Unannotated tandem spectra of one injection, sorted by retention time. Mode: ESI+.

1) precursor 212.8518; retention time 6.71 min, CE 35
64.932 (20), 64.978 (17), 85.077 (19), 94.930 (19), 112.112 (25), 184.113 (19), 190.073 (16), 212.853 (100)

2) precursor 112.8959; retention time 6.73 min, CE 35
77.352 (87), 82.834 (100)

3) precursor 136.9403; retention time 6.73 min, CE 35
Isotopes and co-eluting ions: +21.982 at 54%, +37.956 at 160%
64.942 (43), 75.036 (45), 95.086 (53), 119.036 (100)

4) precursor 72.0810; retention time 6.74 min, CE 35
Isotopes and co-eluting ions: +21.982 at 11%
72.081 (100)

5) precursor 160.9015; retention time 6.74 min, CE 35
68.999 (29), 84.081 (100), 122.116 (28), 160.902 (45)

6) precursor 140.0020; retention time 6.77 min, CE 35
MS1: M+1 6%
64.957 (79), 69.034 (100), 71.008 (90), 73.082 (88), 89.004 (93), 101.871 (94)

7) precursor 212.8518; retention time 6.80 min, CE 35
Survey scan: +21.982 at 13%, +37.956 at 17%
73.040 (18), 85.076 (22), 89.018 (25), 90.886 (20), 94.930 (30), 199.187 (20), 212.853 (100)

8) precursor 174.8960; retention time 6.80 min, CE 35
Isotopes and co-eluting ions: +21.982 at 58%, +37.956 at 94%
100.076 (100), 100.930 (26)

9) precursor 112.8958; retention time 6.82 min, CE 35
70.065 (100), 74.029 (85), 89.900 (85)

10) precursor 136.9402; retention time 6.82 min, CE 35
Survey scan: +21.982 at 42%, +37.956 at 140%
51.005 (93), 79.041 (67), 81.070 (100), 109.058 (90), 119.036 (78), 120.853 (65)

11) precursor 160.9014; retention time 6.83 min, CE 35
72.081 (50), 84.081 (100), 107.994 (44), 160.902 (75)

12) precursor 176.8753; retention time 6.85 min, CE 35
55.664 (19), 57.027 (19), 59.369 (18), 59.580 (21), 70.119 (21), 74.400 (16), 89.895 (19), 97.241 (18), 143.411 (20), 176.876 (100)

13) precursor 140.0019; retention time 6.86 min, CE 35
52.455 (58), 55.048 (59), 58.130 (65), 63.385 (54), 69.034 (100), 80.780 (63), 82.699 (73), 88.553 (62), 94.236 (55), 120.279 (64), 122.294 (78), 124.421 (57), 134.172 (61)

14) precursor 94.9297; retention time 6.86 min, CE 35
53.945 (98), 56.382 (97), 62.241 (100), 87.787 (100)

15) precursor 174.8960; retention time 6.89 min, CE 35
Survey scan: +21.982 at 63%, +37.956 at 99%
78.149 (16), 81.174 (14), 100.076 (100), 109.836 (15), 113.617 (15), 125.905 (17), 133.557 (15), 157.514 (15), 164.257 (14)

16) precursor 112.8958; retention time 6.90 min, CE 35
56.427 (88), 58.142 (84), 68.689 (88), 85.020 (89), 90.772 (100)

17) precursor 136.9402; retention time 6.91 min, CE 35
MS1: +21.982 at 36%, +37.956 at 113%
69.086 (39), 86.081 (39), 92.025 (53), 119.036 (100)

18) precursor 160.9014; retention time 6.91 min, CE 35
56.117 (41), 67.824 (49), 72.081 (52), 75.175 (48), 106.373 (45), 118.403 (44), 160.902 (100)

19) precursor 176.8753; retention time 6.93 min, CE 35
52.000 (15), 56.912 (18), 79.074 (16), 176.876 (100)

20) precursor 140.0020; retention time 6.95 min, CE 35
53.909 (63), 69.034 (100), 124.015 (72), 132.828 (81), 133.021 (66)

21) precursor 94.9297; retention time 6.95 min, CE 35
62.010 (93), 66.836 (100), 85.632 (97), 85.987 (95)

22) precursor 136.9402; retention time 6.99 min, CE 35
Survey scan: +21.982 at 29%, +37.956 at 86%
81.070 (64), 103.059 (40), 119.036 (100)

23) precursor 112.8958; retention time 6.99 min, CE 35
54.443 (85), 58.359 (78), 66.177 (100), 67.204 (77), 92.632 (90), 112.896 (98)

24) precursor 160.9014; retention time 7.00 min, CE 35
85.096 (53), 104.112 (49), 137.914 (48), 160.902 (100)

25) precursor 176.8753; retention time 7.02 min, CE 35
58.999 (10), 121.987 (10), 158.096 (11), 176.876 (100)

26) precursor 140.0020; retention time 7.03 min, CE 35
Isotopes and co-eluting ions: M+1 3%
50.787 (48), 53.131 (41), 60.356 (44), 69.034 (100), 74.548 (41)

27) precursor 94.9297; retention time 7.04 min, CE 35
50.336 (32), 52.526 (37), 59.828 (33), 66.061 (36), 68.125 (35), 69.298 (39), 77.829 (39), 94.930 (100)

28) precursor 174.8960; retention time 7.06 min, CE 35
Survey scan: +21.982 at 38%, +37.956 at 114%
88.632 (15), 96.206 (17), 100.076 (100), 145.770 (17), 160.809 (16)

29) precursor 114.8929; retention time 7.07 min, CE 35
55.054 (58), 69.070 (100), 79.055 (92), 96.081 (66)

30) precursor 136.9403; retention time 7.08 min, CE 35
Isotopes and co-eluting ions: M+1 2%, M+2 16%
52.961 (73), 62.982 (69), 74.953 (76), 76.029 (78), 81.070 (100)

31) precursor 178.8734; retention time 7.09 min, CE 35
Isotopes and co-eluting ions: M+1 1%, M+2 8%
72.928 (3), 75.101 (3), 83.053 (3), 88.022 (6), 178.874 (100)

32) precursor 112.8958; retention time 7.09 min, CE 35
52.015 (32), 92.938 (30), 112.896 (100)

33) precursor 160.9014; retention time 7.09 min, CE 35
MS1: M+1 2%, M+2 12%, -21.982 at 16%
63.401 (13), 86.568 (13), 111.051 (13), 129.506 (16), 160.902 (100)

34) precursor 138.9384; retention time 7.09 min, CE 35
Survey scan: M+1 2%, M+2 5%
69.034 (12), 86.093 (5), 90.084 (5), 94.930 (100)

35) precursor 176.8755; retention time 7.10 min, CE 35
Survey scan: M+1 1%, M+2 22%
176.876 (100)

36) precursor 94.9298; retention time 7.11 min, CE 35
53.998 (4), 74.046 (4), 94.930 (100)

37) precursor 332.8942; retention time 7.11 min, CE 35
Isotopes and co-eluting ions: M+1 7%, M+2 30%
136.941 (100), 234.918 (4)

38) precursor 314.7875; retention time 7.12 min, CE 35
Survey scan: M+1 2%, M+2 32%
96.928 (2), 176.876 (100), 178.874 (9), 252.807 (2)

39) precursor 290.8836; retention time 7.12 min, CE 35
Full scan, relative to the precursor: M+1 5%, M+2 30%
94.930 (100)

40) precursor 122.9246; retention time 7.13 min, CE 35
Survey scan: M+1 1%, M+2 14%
51.421 (37), 54.187 (41), 61.537 (44), 67.455 (46), 70.634 (43), 78.254 (43), 80.050 (100), 82.920 (38), 84.158 (41)

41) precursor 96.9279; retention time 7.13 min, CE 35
63.077 (31), 66.666 (30), 67.851 (30), 73.474 (33), 96.928 (100)

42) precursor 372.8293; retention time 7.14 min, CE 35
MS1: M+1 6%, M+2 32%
176.876 (100)

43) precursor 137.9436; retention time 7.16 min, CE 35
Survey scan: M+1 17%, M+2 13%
56.106 (100), 62.162 (79), 64.265 (91), 66.912 (78), 70.277 (84), 75.620 (77), 90.538 (94), 93.473 (76), 94.482 (84), 98.595 (80), 106.851 (76), 108.178 (87), 108.942 (81)

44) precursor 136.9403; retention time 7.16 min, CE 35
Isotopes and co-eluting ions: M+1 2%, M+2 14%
56.475 (89), 61.449 (92), 64.223 (81), 64.631 (80), 66.410 (84), 77.845 (79), 79.539 (100), 83.481 (86), 90.095 (76), 97.965 (76), 98.188 (76)

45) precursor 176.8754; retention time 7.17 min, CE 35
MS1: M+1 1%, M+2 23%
173.535 (1), 176.876 (100)

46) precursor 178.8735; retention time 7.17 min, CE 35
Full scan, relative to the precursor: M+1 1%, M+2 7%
50.858 (2), 52.394 (2), 53.776 (2), 59.383 (2), 72.245 (2), 123.375 (3), 178.874 (100)

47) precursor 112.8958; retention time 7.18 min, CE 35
50.905 (43), 73.876 (38), 112.896 (100)

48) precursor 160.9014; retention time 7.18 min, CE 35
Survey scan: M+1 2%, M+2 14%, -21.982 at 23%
111.871 (13), 115.129 (12), 116.965 (13), 160.902 (100)

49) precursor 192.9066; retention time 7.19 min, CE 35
51.984 (5), 57.034 (5), 59.050 (100), 84.057 (5), 92.858 (4)

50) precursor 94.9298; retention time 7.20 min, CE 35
51.270 (8), 89.978 (10), 94.930 (100)

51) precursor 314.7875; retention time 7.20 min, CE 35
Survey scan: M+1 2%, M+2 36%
53.921 (4), 62.905 (4), 70.046 (3), 94.930 (6), 97.136 (4), 176.876 (100), 178.874 (16), 257.745 (4)

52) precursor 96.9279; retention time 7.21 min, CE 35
50.507 (97), 52.006 (84), 61.853 (95), 69.181 (96), 76.595 (100), 90.723 (96)

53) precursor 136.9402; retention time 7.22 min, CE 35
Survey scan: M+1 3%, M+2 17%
63.963 (65), 81.070 (100), 87.945 (64), 111.098 (70)

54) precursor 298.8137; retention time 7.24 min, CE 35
62.049 (70), 64.089 (84), 79.934 (76), 100.004 (91), 128.954 (100), 176.875 (82), 224.040 (78), 246.936 (78)

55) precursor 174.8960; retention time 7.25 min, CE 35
88.949 (20), 100.076 (100), 160.947 (20), 163.955 (18)

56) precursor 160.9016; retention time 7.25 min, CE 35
50.969 (19), 54.007 (21), 63.067 (25), 78.956 (70), 109.909 (22), 117.135 (26), 160.902 (100)

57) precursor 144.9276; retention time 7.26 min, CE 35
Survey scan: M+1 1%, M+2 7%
59.067 (8), 62.982 (97), 73.095 (8), 117.142 (9), 144.928 (100)

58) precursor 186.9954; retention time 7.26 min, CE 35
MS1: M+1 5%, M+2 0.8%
104.993 (100)

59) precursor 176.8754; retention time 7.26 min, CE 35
52.995 (86), 57.403 (96), 66.237 (96), 68.435 (99), 76.823 (85), 88.729 (88), 102.554 (94), 110.464 (100), 116.331 (94), 129.948 (94), 173.534 (88)

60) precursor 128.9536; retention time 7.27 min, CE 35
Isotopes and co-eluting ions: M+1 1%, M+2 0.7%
61.974 (17), 62.982 (59), 128.954 (100)

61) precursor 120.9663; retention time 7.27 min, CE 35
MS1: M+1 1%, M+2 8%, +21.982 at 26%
62.982 (100), 74.370 (33), 77.814 (30), 98.239 (32)

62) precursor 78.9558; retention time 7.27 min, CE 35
51.123 (96), 53.390 (84), 55.905 (80), 57.325 (77), 59.475 (86), 61.342 (92), 63.998 (100), 67.304 (94), 71.163 (98), 72.553 (99)

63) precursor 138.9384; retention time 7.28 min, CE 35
58.973 (36), 62.024 (32), 69.034 (100)

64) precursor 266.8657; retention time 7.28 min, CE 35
90.906 (3), 96.041 (3), 128.954 (5), 129.047 (3), 144.928 (100), 149.957 (3), 149.965 (3), 149.995 (5), 150.004 (3), 238.803 (4)

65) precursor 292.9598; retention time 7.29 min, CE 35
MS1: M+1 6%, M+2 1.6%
59.050 (2), 62.982 (3), 128.954 (100)

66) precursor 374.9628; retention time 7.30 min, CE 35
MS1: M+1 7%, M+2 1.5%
128.954 (100), 292.961 (4)

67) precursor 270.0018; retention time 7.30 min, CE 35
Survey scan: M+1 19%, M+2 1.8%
62.982 (4), 104.993 (100), 105.996 (41), 186.996 (6), 187.999 (9)

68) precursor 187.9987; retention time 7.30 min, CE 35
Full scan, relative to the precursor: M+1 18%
104.993 (100), 105.996 (76)

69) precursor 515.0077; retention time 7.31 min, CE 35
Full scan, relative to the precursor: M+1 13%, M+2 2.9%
104.993 (90), 128.954 (3), 186.996 (71), 269.000 (100), 351.003 (3)

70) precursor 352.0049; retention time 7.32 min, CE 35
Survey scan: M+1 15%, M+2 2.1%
104.993 (100), 105.996 (25), 186.996 (45), 187.999 (30), 268.999 (5), 270.003 (8)

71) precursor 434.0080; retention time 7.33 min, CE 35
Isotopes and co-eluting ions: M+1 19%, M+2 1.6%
104.993 (100), 105.996 (15), 128.954 (5), 186.996 (56), 188.000 (22), 269.000 (18), 270.003 (16)

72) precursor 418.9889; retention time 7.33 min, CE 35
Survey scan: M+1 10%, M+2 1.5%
90.977 (9), 104.993 (100), 149.024 (2), 172.980 (12), 186.996 (59), 254.984 (13), 268.999 (15)

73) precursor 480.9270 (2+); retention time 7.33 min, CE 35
128.954 (79), 234.919 (70), 316.922 (100), 340.884 (6), 398.926 (19), 422.888 (3), 504.891 (2)

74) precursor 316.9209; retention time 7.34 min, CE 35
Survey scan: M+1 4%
128.954 (100), 234.919 (23)

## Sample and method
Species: Vibrio cholerae
Acquired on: Thermo Fusion Orbitrap
Study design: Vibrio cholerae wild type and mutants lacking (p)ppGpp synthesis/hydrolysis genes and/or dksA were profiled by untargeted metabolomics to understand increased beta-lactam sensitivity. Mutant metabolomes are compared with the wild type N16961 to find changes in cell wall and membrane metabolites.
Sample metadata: material: bacterial cells; strain: N16961 background; method: hilic pos; factor: mutanat; sample source: Bacterial origin
Data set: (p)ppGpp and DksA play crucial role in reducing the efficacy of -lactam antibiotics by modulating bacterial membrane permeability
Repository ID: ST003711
